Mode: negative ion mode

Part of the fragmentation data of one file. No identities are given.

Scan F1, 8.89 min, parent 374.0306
59.0109:4 124.0039:100

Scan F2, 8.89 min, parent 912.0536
411.9755:13 433.9930:6 537.0078:100 662.0004:13 662.0112:26

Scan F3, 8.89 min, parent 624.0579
124.0036:100 249.0190:74

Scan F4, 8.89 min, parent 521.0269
124.0039:46 270.9999:100 395.9988:3

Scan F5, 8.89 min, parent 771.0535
271.0068:97 396.0128:100 521.0280:73

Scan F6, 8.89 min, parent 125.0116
41.9993:88 79.9576:100

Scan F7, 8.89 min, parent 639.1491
124.0038:100 594.1345:5

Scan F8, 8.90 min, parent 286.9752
79.9511:13 85.0064:6 106.9805:6 124.0084:100 199.0464:5 227.1959:19

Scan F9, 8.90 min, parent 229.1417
61.9865:7 79.9536:15 146.8393:6 165.0600:7 167.1358:61 199.0325:6 211.1326:100

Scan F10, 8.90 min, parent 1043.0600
417.9855:2 542.9823:7 543.0150:12 591.0565:5 667.9783:2 668.0327:43 793.0422:100 918.0702:7

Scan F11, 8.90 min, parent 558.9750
59.0119:17 81.0323:5 113.0159:6 123.9990:6 124.0115:11 147.0246:5 161.0435:11 177.0365:6 179.0565:11 183.1992:5 271.0016:29 405.8807:5 411.9749:100 494.9565:5

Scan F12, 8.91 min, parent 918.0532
270.9996:8 366.1267:4 418.0031:13 543.0123:100 623.9472:4 668.0117:23 668.0516:17
